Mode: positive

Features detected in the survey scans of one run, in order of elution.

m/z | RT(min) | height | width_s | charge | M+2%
113.962 | 2.75 | 5.6e1 | 12 | - | -
201.123 | 2.75 | 2.3e1 | 4 | - | -
290.162 | 2.75 | 2.1e1 | 3 | - | -
251.065 | 2.76 | 1.6e1 | 5 | - | -
158.078 | 2.77 | 3.6e1 | 7 | - | -
330.995 | 2.77 | 2.8e1 | 7 | - | -
159.027 | 2.78 | 4.4e1 | 2 | - | -
237.114 | 2.78 | 1.2e1 | 2 | - | -
157.129 | 2.79 | 2.1e1 | 4 | - | -
260.159 | 2.80 | 3.0e1 | 4 | - | -
128.948 | 2.82 | 4.4e1 | 16 | - | -
276.142 | 2.82 | 1.3e1 | 3 | - | -
112.959 | 2.82 | 1.2e1 | 12 | - | -
111.019 | 2.83 | 2.1e1 | 7 | - | -
112.010 | 2.84 | 1.2e1 | 5 | - | -
159.024 | 2.86 | 3.2e1 | 4 | - | -
113.961 | 2.88 | 4.9e1 | 14 | - | -
816.381 | 2.88 | 2.3e1 | 3 | - | -
179.127 | 2.92 | 1.8e1 | 4 | - | -
158.004 | 2.92 | 1.2e1 | 4 | - | -
247.119 | 2.93 | 2.7e1 | 2 | - | -
314.180 | 2.93 | 1.8e1 | 3 | - | -
335.104 | 2.93 | 4.8e1 | 4 | - | -
342.202 | 2.94 | 4.7e1 | 3 | - | -
135.097 | 2.94 | 4.1e1 | 3 | - | -
229.150 | 2.96 | 3.3e1 | 3 | - | -
158.961 | 2.98 | 7.1e1 | 10 | 1 | -
332.212 | 2.98 | 2.7e1 | 4 | - | -
374.287 | 3.01 | 1.4e1 | 2 | - | -
158.002 | 3.02 | 1.7e1 | 4 | - | -
111.021 | 3.04 | 2.1e1 | 5 | - | -
111.017 | 3.05 | 2.4e1 | 10 | - | -
700.147 | 3.06 | 2.9e1 | 2 | - | -
141.955 | 3.07 | 3.5e1 | 2 | - | -
206.040 | 3.07 | 3.4e1 | 4 | - | -
916.215 | 3.09 | 2.5e1 | 5 | - | -
186.954 | 3.11 | 2.9e1 | 8 | - | -
331.194 | 3.11 | 1.2e1 | 7 | - | -
157.080 | 3.13 | 5.6e1 | 4 | 1 | -
135.099 | 3.13 | 2.3e1 | 3 | - | -
230.156 | 3.15 | 1.3e1 | 2 | - | -
157.999 | 3.16 | 1.3e1 | 11 | - | -
531.268 | 3.20 | 3.9e1 | 3 | - | -
223.100 | 3.20 | 3.1e1 | 2 | - | -
146.057 | 3.21 | 6.5e1 | 3 | - | -
159.085 | 3.21 | 3.4e1 | 4 | - | -
192.058 | 3.21 | 2.8e1 | 2 | - | -
483.037 | 3.22 | 6.4e1 | 3 | - | -
249.071 | 3.22 | 6.2e1 | 4 | - | -
830.103 | 3.22 | 3.3e1 | 2 | - | -
411.078 | 3.23 | 6.5e1 | 3 | - | -
141.955 | 3.23 | 3.2e1 | 8 | - | -
231.053 | 3.23 | 3.0e1 | 4 | - | -
373.233 | 3.23 | 1.2e1 | 2 | - | -
207.061 | 3.24 | 5.1e1 | 3 | - | -
267.132 | 3.25 | 4.3e1 | 3 | - | -
113.961 | 3.27 | 4.9e1 | 14 | - | -
186.954 | 3.28 | 1.9e1 | 3 | - | -
145.932 | 3.29 | 1.3e1 | 6 | - | -
420.135 | 3.30 | 6.1e1 | 3 | - | -
338.077 | 3.31 | 5.0e1 | 3 | - | -
374.222 | 3.31 | 2.4e1 | 3 | - | -
259.106 | 3.31 | 1.6e1 | 5 | - | -
100.504 | 3.31 | 1.1e1 | 6 | - | -
171.061 | 3.32 | 6.7e1 | 3 | 1 | -
128.947 | 3.32 | 4.8e1 | 5 | - | -
513.046 | 3.32 | 4.4e1 | 3 | - | -
170.052 | 3.32 | 4.2e1 | 3 | - | -
195.062 | 3.32 | 3.1e1 | 3 | - | -
130.964 | 3.33 | 4.3e1 | 41 | - | -
111.015 | 3.33 | 1.9e1 | 6 | - | -
209.148 | 3.36 | 6.9e1 | 3 | - | -
128.949 | 3.37 | 3.9e1 | 13 | - | -
581.138 | 3.38 | 5.0e1 | 3 | 1 | -
363.103 | 3.38 | 1.7e1 | 3 | - | -
599.153 | 3.39 | 6.1e1 | 6 | - | -
186.958 | 3.39 | 2.3e1 | 6 | - | -
389.225 | 3.40 | 3.6e1 | 3 | - | -
743.194 | 3.40 | 3.2e1 | 5 | - | -
158.000 | 3.40 | 1.3e1 | 4 | - | -
600.147 | 3.41 | 2.8e1 | 5 | - | -
444.201 | 3.42 | 2.2e1 | 4 | - | -
147.043 | 3.43 | 3.3e1 | 5 | - | -
113.961 | 3.46 | 5.0e1 | 5 | - | -
787.210 | 3.47 | 6.8e1 | 2 | - | -
693.063 | 3.47 | 3.1e1 | 5 | - | -
114.969 | 3.47 | 1.6e1 | 4 | - | -
141.957 | 3.48 | 3.4e1 | 3 | - | -
112.012 | 3.48 | 1.2e1 | 4 | - | -
279.133 | 3.49 | 4.2e1 | 4 | - | -
375.230 | 3.50 | 1.5e1 | 2 | - | -
145.934 | 3.50 | 1.3e1 | 6 | - | -
130.966 | 3.52 | 4.6e1 | 5 | - | -
186.954 | 3.53 | 2.6e1 | 7 | - | -
339.104 | 3.53 | 1.3e1 | 4 | - | -
457.100 | 3.55 | 6.2e1 | 4 | - | -
117.087 | 3.56 | 6.9e1 | 3 | - | -
334.029 | 3.56 | 5.6e1 | 2 | - | -
163.093 | 3.56 | 4.9e1 | 3 | - | -
279.133 | 3.57 | 6.6e1 | 3 | - | -
377.175 | 3.59 | 2.8e1 | 3 | - | -
158.001 | 3.59 | 1.4e1 | 9 | - | -
597.128 | 3.60 | 3.1e1 | 2 | - | -
724.045 | 3.60 | 2.4e1 | 3 | - | -
695.060 | 3.60 | 1.9e1 | 4 | - | -
145.927 | 3.60 | 1.5e1 | 6 | - | -
608.094 | 3.61 | 5.9e1 | 3 | - | -
1163.278 | 3.61 | 5.1e1 | 3 | - | -
634.049 | 3.61 | 4.3e1 | 3 | - | -
609.100 | 3.61 | 3.9e1 | 3 | - | -
681.067 | 3.61 | 3.1e1 | 3 | - | -
338.537 | 3.61 | 2.1e1 | 3 | - | -
130.963 | 3.63 | 3.4e1 | 7 | - | -
437.174 | 3.64 | 3.7e1 | 6 | - | -
727.195 | 3.66 | 7.5e1 | 3 | - | -
467.115 | 3.67 | 6.6e1 | 5 | - | -
302.202 | 3.67 | 1.9e1 | 4 | - | -
444.203 | 3.68 | 5.6e1 | 3 | - | -
147.042 | 3.70 | 4.1e1 | 4 | - | -
452.168 | 3.70 | 2.3e1 | 4 | - | -
112.012 | 3.70 | 1.3e1 | 8 | - | -
263.136 | 3.70 | 3.1e1 | 5 | - | -
774.195 | 3.70 | 1.2e1 | 6 | - | -
402.158 | 3.71 | 2.8e1 | 5 | - | -
130.966 | 3.72 | 4.6e1 | 8 | - | -
111.015 | 3.72 | 2.6e1 | 12 | - | -
157.997 | 3.72 | 1.6e1 | 3 | - | -
112.017 | 3.73 | 1.1e1 | 4 | - | -
113.962 | 3.75 | 5.6e1 | 17 | - | -
111.984 | 3.75 | 1.8e1 | 6 | - | -
748.313 | 3.75 | 1.4e1 | 2 | - | -
128.948 | 3.75 | 4.9e1 | 25 | - | -
407.164 | 3.75 | 4.2e1 | 4 | - | -
141.957 | 3.75 | 3.4e1 | 10 | - | -
667.828 | 3.75 | 3.1e1 | 4 | - | -
743.200 | 3.77 | 3.5e1 | 5 | - | -
744.181 | 3.78 | 1.4e1 | 3 | - | -
614.135 | 3.79 | 6.6e1 | 4 | - | -
680.053 | 3.80 | 5.8e1 | 6 | - | -
1794.311 | 3.80 | 5.3e1 | 2 | 1 | -
1193.273 | 3.80 | 2.8e1 | 4 | - | -
1797.322 | 3.80 | 2.5e1 | 4 | - | -
1212.181 | 3.80 | 2.1e1 | 5 | - | -
1764.378 | 3.80 | 1.9e1 | 2 | - | -
610.090 | 3.80 | 1.5e1 | 3 | - | -
1183.236 | 3.81 | 7.0e1 | 5 | - | -
607.584 | 3.81 | 6.4e1 | 5 | - | -
681.062 | 3.81 | 5.1e1 | 5 | - | -
585.761 | 3.81 | 5.0e1 | 3 | - | -
609.099 | 3.81 | 3.6e1 | 5 | 2 | -
586.018 | 3.81 | 2.9e1 | 4 | - | -
1213.164 | 3.81 | 2.7e1 | 4 | - | -
615.117 | 3.81 | 2.4e1 | 5 | - | -
629.129 | 3.81 | 2.3e1 | 5 | - | -
318.027 | 3.82 | 2.1e1 | 5 | - | -
636.061 | 3.82 | 2.0e1 | 7 | - | -
924.107 | 3.82 | 1.5e1 | 4 | - | -
436.165 | 3.82 | 1.5e1 | 5 | - | -
259.107 | 3.83 | 1.3e1 | 6 | - | -
727.200 | 3.84 | 7.6e1 | 4 | - | -
158.960 | 3.84 | 5.6e1 | 4 | - | -
635.068 | 3.86 | 5.1e1 | 4 | - | -
986.300 | 3.86 | 2.1e1 | 5 | - | -
614.127 | 3.86 | 5.3e1 | 4 | - | -
604.125 | 3.86 | 3.4e1 | 6 | - | -
339.551 | 3.86 | 1.2e1 | 4 | - | -
1147.278 | 3.88 | 3.6e1 | 3 | - | -
708.043 | 3.89 | 1.5e1 | 4 | - | -
569.968 | 3.89 | 1.3e1 | 4 | - | -
341.125 | 3.90 | 4.3e1 | 5 | - | -
215.070 | 3.91 | 2.8e1 | 3 | - | -
158.000 | 3.91 | 1.6e1 | 7 | - | -
385.123 | 3.92 | 7.3e1 | 3 | - | -
757.183 | 3.92 | 5.1e1 | 7 | - | -
615.145 | 3.92 | 7.0e1 | 4 | - | -
227.157 | 3.92 | 5.4e1 | 3 | - | -
434.260 | 3.92 | 3.0e1 | 3 | - | -
151.107 | 3.92 | 1.8e1 | 2 | - | -
610.431 | 3.92 | 1.6e1 | 4 | - | -
434.272 | 3.93 | 3.1e1 | 3 | - | -
451.112 | 3.93 | 1.6e1 | 4 | - | -
349.136 | 3.95 | 2.3e1 | 9 | - | -
787.199 | 3.96 | 5.1e1 | 4 | - | -
640.257 | 3.97 | 6.2e1 | 4 | - | -
186.954 | 3.97 | 2.8e1 | 9 | - | -
111.972 | 3.97 | 1.4e1 | 3 | - | -
758.188 | 3.97 | 2.6e1 | 6 | - | -
115.965 | 3.97 | 1.3e1 | 3 | - | -
177.054 | 3.98 | 1.8e1 | 3 | - | -
648.257 | 3.98 | 1.1e1 | 3 | - | -
130.963 | 3.99 | 4.3e1 | 13 | - | -
558.246 | 3.99 | 1.9e1 | 5 | - | -
635.296 | 4.00 | 1.6e1 | 3 | - | -
111.016 | 4.01 | 2.2e1 | 8 | - | -
207.132 | 4.02 | 3.5e1 | 2 | - | -
209.149 | 4.03 | 7.4e1 | 3 | - | -
141.953 | 4.03 | 2.6e1 | 3 | - | -
227.167 | 4.03 | 2.9e1 | 3 | - | -
272.107 | 4.04 | 5.3e1 | 3 | - | -
618.054 | 4.05 | 6.9e1 | 3 | - | -
416.221 | 4.05 | 4.8e1 | 3 | - | -
1185.211 | 4.06 | 5.7e1 | 3 | - | -
246.181 | 4.06 | 3.7e1 | 3 | - | -
1746.333 | 4.07 | 6.1e1 | 3 | 1 | -
959.127 | 4.08 | 4.1e1 | 3 | - | -
925.178 | 4.09 | 5.8e1 | 4 | - | -
434.007 | 4.10 | 7.4e1 | 3 | - | -
436.007 | 4.10 | 3.6e1 | 2 | - | -
128.946 | 4.12 | 3.2e1 | 4 | - | -
151.034 | 4.13 | 7.3e1 | 3 | - | -
581.135 | 4.13 | 4.9e1 | 5 | - | -
169.049 | 4.13 | 3.0e1 | 3 | - | -
177.049 | 4.14 | 1.1e1 | 2 | - | -
159.096 | 4.14 | 6.3e1 | 7 | - | -
757.199 | 4.14 | 3.8e1 | 4 | - | -
603.094 | 4.15 | 4.3e1 | 4 | - | -
331.551 | 4.15 | 1.5e1 | 4 | - | -
619.063 | 4.16 | 6.1e1 | 4 | - | -
1747.337 | 4.16 | 3.8e1 | 3 | 1 | -
445.098 | 4.16 | 3.7e1 | 3 | - | -
330.545 | 4.16 | 3.2e1 | 4 | - | -
592.093 | 4.17 | 7.1e1 | 3 | - | -
1130.289 | 4.17 | 6.8e1 | 3 | - | -
1151.259 | 4.17 | 6.4e1 | 4 | - | -
592.598 | 4.17 | 2.3e1 | 4 | - | -
664.069 | 4.18 | 4.8e1 | 3 | 1 | -
593.115 | 4.18 | 4.5e1 | 4 | - | -
551.122 | 4.18 | 3.9e1 | 3 | - | -
303.138 | 4.18 | 3.9e1 | 4 | - | -
900.146 | 4.18 | 1.2e1 | 3 | - | -
130.966 | 4.20 | 3.7e1 | 11 | - | -
128.949 | 4.20 | 3.7e1 | 6 | - | -
111.016 | 4.20 | 2.4e1 | 8 | - | -
598.167 | 4.21 | 5.8e1 | 3 | - | -
633.101 | 4.21 | 1.3e1 | 4 | - | -
1159.296 | 4.22 | 1.9e1 | 3 | - | -
177.051 | 4.23 | 3.9e1 | 4 | - | -
757.213 | 4.23 | 3.3e1 | 4 | - | -
593.130 | 4.25 | 3.4e1 | 7 | - | -
111.012 | 4.26 | 2.0e1 | 2 | - | -
625.166 | 4.27 | 1.2e1 | 5 | - | -
151.039 | 4.30 | 1.9e1 | 5 | - | -
325.035 | 4.30 | 1.3e1 | 5 | - | -
636.226 | 4.30 | 6.2e1 | 2 | - | -
552.301 | 4.30 | 6.2e1 | 3 | - | -
633.115 | 4.30 | 4.0e1 | 4 | - | -
537.232 | 4.31 | 3.1e1 | 5 | - | -
145.928 | 4.32 | 1.1e1 | 5 | - | -
128.948 | 4.34 | 3.6e1 | 9 | - | -
141.954 | 4.34 | 2.9e1 | 10 | - | -
611.152 | 4.35 | 7.2e1 | 5 | 1 | -
169.977 | 4.35 | 1.5e1 | 4 | - | -
157.997 | 4.35 | 1.4e1 | 9 | - | -
815.206 | 4.36 | 3.8e1 | 2 | - | -
186.953 | 4.36 | 3.6e1 | 3 | - | -
741.185 | 4.36 | 6.9e1 | 3 | - | -
113.962 | 4.36 | 5.7e1 | 45 | - | -
111.017 | 4.36 | 3.1e1 | 9 | - | -
536.220 | 4.39 | 7.4e1 | 4 | 1 | -
337.055 | 4.39 | 7.0e1 | 3 | - | -
798.122 | 4.39 | 3.4e1 | 2 | - | -
755.162 | 4.40 | 6.5e1 | 2 | - | -
518.214 | 4.40 | 4.9e1 | 3 | - | -
841.101 | 4.41 | 5.4e1 | 4 | 1 | 49
1597.266 | 4.41 | 2.2e1 | 3 | - | -
785.178 | 4.42 | 4.4e1 | 3 | - | -
1412.344 | 4.42 | 4.3e1 | 3 | - | -
802.175 | 4.42 | 4.1e1 | 4 | - | -
421.059 | 4.42 | 1.8e1 | 5 | - | -
545.187 | 4.43 | 1.7e1 | 4 | - | -
840.111 | 4.44 | 5.1e1 | 3 | - | -
680.102 | 4.44 | 3.1e1 | 5 | - | -
177.049 | 4.44 | 1.8e1 | 5 | - | -
793.278 | 4.44 | 1.3e1 | 4 | - | -
663.124 | 4.45 | 2.3e1 | 4 | - | -
339.074 | 4.46 | 2.5e1 | 5 | - | -
209.076 | 4.46 | 2.4e1 | 4 | - | -
593.135 | 4.49 | 4.9e1 | 6 | - | -
737.065 | 4.50 | 7.1e1 | 4 | - | -
611.149 | 4.50 | 6.3e1 | 14 | - | -
186.955 | 4.51 | 2.8e1 | 9 | - | -
597.141 | 4.51 | 1.4e1 | 4 | - | -
565.148 | 4.52 | 6.5e1 | 9 | - | -
803.206 | 4.52 | 1.8e1 | 4 | - | -
715.117 | 4.53 | 7.2e1 | 3 | - | -
332.216 | 4.54 | 4.4e1 | 4 | - | -
201.121 | 4.54 | 2.3e1 | 4 | - | -
415.102 | 4.56 | 2.3e1 | 4 | - | -
577.149 | 4.57 | 5.7e1 | 13 | - | -
577.140 | 4.57 | 5.3e1 | 12 | - | -
609.164 | 4.57 | 4.8e1 | 5 | - | -
141.957 | 4.58 | 3.6e1 | 8 | - | -
158.002 | 4.59 | 1.8e1 | 3 | - | -
462.256 | 4.61 | 2.8e1 | 5 | - | -
612.143 | 4.61 | 2.1e1 | 4 | - | -
580.172 | 4.61 | 2.0e1 | 4 | - | -
344.237 | 4.61 | 1.2e1 | 3 | - | -
611.160 | 4.63 | 3.8e1 | 5 | - | -
163.129 | 4.63 | 5.4e1 | 4 | - | -
130.964 | 4.63 | 4.5e1 | 28 | - | -
356.221 | 4.63 | 3.9e1 | 2 | - | -
434.015 | 4.63 | 2.8e1 | 3 | - | -
233.078 | 4.64 | 5.1e1 | 3 | - | -
404.142 | 4.64 | 1.8e1 | 4 | - | -
425.065 | 4.64 | 1.7e1 | 4 | - | -
137.057 | 4.66 | 5.9e1 | 3 | - | -
552.225 | 4.66 | 2.2e1 | 5 | - | -
522.186 | 4.66 | 1.6e1 | 4 | - | -
609.177 | 4.67 | 6.4e1 | 5 | - | -
789.203 | 4.68 | 3.3e1 | 3 | - | -
344.252 | 4.69 | 2.9e1 | 3 | - | -
561.156 | 4.69 | 1.7e1 | 4 | - | -
112.013 | 4.70 | 1.6e1 | 20 | - | -
584.219 | 4.71 | 4.3e1 | 3 | - | -
112.958 | 4.71 | 1.3e1 | 3 | - | -
169.976 | 4.71 | 1.3e1 | 6 | - | -
141.958 | 4.72 | 2.7e1 | 4 | - | -
186.951 | 4.73 | 2.3e1 | 5 | - | -
735.879 | 4.74 | 4.1e1 | 3 | 2 | -
111.981 | 4.74 | 1.6e1 | 9 | - | -
340.077 | 4.75 | 4.1e1 | 3 | - | -
699.061 | 4.75 | 1.5e1 | 4 | - | -
656.177 | 4.76 | 3.9e1 | 3 | - | -
112.015 | 4.78 | 1.3e1 | 6 | - | -
141.955 | 4.79 | 3.1e1 | 8 | - | -
626.285 | 4.79 | 2.3e1 | 6 | - | -
128.948 | 4.80 | 5.3e1 | 17 | - | -
111.017 | 4.81 | 3.4e1 | 21 | - | -
578.154 | 4.81 | 2.9e1 | 4 | - | -
207.061 | 4.83 | 6.1e1 | 4 | - | -
624.258 | 4.84 | 5.6e1 | 4 | - | -
679.089 | 4.84 | 3.2e1 | 6 | - | -
463.121 | 4.84 | 1.7e1 | 4 | - | -
147.040 | 4.85 | 6.2e1 | 5 | - | -
763.170 | 4.85 | 6.5e1 | 4 | - | -
195.061 | 4.85 | 2.6e1 | 3 | - | -
112.012 | 4.85 | 1.5e1 | 8 | - | -
1263.313 | 4.87 | 6.4e1 | 3 | - | -
857.115 | 4.87 | 1.6e1 | 4 | - | -
624.267 | 4.88 | 5.8e1 | 15 | - | -
1264.301 | 4.88 | 4.3e1 | 4 | - | -
798.143 | 4.88 | 3.3e1 | 4 | - | -
819.169 | 4.88 | 1.5e1 | 4 | - | -
1594.326 | 4.89 | 6.3e1 | 4 | - | -
785.181 | 4.89 | 3.9e1 | 5 | - | -
649.064 | 4.89 | 3.3e1 | 3 | - | -
211.132 | 4.89 | 1.9e1 | 4 | - | -
565.144 | 4.90 | 2.3e1 | 8 | - | -
625.168 | 4.91 | 6.2e1 | 5 | - | -
677.159 | 4.91 | 5.9e1 | 3 | - | -
348.081 | 4.91 | 4.7e1 | 4 | - | -
128.951 | 4.92 | 4.5e1 | 3 | - | -
186.953 | 4.92 | 2.9e1 | 3 | - | -
111.013 | 4.92 | 2.9e1 | 5 | - | -
671.182 | 4.92 | 2.6e1 | 3 | - | -
641.154 | 4.93 | 2.1e1 | 5 | - | -
247.132 | 4.94 | 2.4e1 | 2 | - | -
787.209 | 4.94 | 2.2e1 | 4 | - | -
145.919 | 4.94 | 1.3e1 | 3 | - | -
428.111 | 4.95 | 2.7e1 | 4 | - | -
112.017 | 4.95 | 1.8e1 | 4 | - | -
581.129 | 4.96 | 4.9e1 | 4 | - | -
355.110 | 4.97 | 7.3e1 | 4 | - | -
568.161 | 4.97 | 2.2e1 | 3 | - | -
182.187 | 4.98 | 5.9e1 | 3 | - | -
130.964 | 4.98 | 5.0e1 | 16 | - | -
401.149 | 4.98 | 2.9e1 | 5 | - | -
110.015 | 4.98 | 1.8e1 | 6 | - | -
114.966 | 4.98 | 1.4e1 | 10 | - | -
111.016 | 5.01 | 4.4e1 | 15 | - | -
516.188 | 5.01 | 2.7e1 | 3 | - | -
157.996 | 5.01 | 1.7e1 | 8 | - | -
189.087 | 5.03 | 5.9e1 | 3 | - | -
596.165 | 5.04 | 3.7e1 | 10 | - | -
131.080 | 5.07 | 1.8e1 | 3 | - | -
773.205 | 5.07 | 1.5e1 | 4 | - | -
589.180 | 5.07 | 5.0e1 | 3 | - | -
599.137 | 5.09 | 2.0e1 | 6 | - | -
127.035 | 5.11 | 3.5e1 | 3 | - | -
463.140 | 5.11 | 2.5e1 | 3 | - | -
112.954 | 5.11 | 1.2e1 | 5 | - | -
307.097 | 5.12 | 7.2e1 | 3 | - | -
177.052 | 5.12 | 3.3e1 | 4 | - | -
479.106 | 5.12 | 2.4e1 | 3 | - | -
478.099 | 5.12 | 3.0e1 | 4 | - | -
378.232 | 5.13 | 1.9e1 | 4 | - | -
157.999 | 5.13 | 1.6e1 | 8 | - | -
159.964 | 5.13 | 1.3e1 | 4 | - | -
415.286 | 5.14 | 1.6e1 | 3 | - | -
169.974 | 5.16 | 1.5e1 | 6 | - | -
128.947 | 5.18 | 5.4e1 | 33 | - | -
336.170 | 5.18 | 2.1e1 | 4 | - | -
799.151 | 5.18 | 5.0e1 | 2 | - | -
655.165 | 5.18 | 3.4e1 | 5 | - | -
141.954 | 5.19 | 2.9e1 | 5 | - | -
111.017 | 5.20 | 4.0e1 | 17 | - | -
550.217 | 5.20 | 3.1e1 | 4 | - | -
357.125 | 5.23 | 5.8e1 | 4 | - | -
341.135 | 5.23 | 2.7e1 | 3 | - | -
743.234 | 5.23 | 3.7e1 | 4 | - | -
